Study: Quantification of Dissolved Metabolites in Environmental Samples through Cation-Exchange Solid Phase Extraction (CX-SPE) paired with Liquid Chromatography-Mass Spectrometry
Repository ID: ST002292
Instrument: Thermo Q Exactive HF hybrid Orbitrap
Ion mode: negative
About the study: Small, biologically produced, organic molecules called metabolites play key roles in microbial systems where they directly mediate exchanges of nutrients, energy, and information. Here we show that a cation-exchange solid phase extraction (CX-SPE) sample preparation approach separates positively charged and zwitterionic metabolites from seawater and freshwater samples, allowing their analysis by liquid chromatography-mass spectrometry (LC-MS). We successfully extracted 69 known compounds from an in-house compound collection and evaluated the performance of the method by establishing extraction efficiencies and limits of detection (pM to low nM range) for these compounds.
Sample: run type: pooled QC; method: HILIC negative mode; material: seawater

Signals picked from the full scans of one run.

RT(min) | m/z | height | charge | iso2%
12.75 | 141.066 | 3.5e4 | - | -
12.78 | 61.116 | 1.5e5 | - | -
12.78 | 177.040 | 1.0e5 | - | -
12.80 | 102.027 | 6.9e4 | - | -
12.80 | 227.058 | 3.4e4 | - | -
12.81 | 120.037 | 6.3e4 | - | -
12.81 | 92.927 | 4.6e4 | - | -
12.83 | 141.000 | 9.0e4 | - | -
12.83 | 61.027 | 5.3e4 | - | -
12.83 | 101.980 | 4.8e4 | - | -
12.83 | 192.998 | 4.6e4 | - | -
12.83 | 606.076 | 4.1e4 | - | -
12.83 | 297.154 | 3.4e4 | - | -
12.85 | 99.008 | 7.0e4 | - | -
12.85 | 229.084 | 3.4e4 | - | -
12.86 | 77.054 | 2.3e5 | - | -
12.86 | 167.997 | 1.0e5 | - | -
12.88 | 148.033 | 3.3e4 | - | -
12.89 | 117.091 | 3.8e4 | - | -
12.89 | 94.962 | 3.4e4 | - | -
12.91 | 175.024 | 1.1e5 | - | -
12.93 | 188.094 | 3.9e4 | - | -
12.93 | 170.047 | 3.4e4 | - | -
12.96 | 227.191 | 4.3e4 | - | -
12.98 | 257.240 | 3.4e4 | - | -
12.99 | 125.899 | 8.8e4 | - | -
12.99 | 82.960 | 3.6e4 | - | -
13.01 | 204.913 | 1.1e5 | - | -
13.01 | 212.132 | 5.0e4 | - | -
13.01 | 224.907 | 3.7e4 | - | -
13.03 | 182.009 | 7.3e4 | - | -
13.03 | 187.098 | 3.9e4 | - | -
13.04 | 178.934 | 4.3e4 | - | -
13.06 | 145.014 | 1.4e5 | - | -
13.06 | 180.926 | 6.2e4 | - | -
13.06 | 122.024 | 5.1e4 | - | -
13.06 | 61.004 | 4.2e4 | - | -
13.06 | 136.948 | 3.6e4 | - | -
13.06 | 110.071 | 3.6e4 | - | -
13.09 | 313.932 | 3.6e4 | - | -
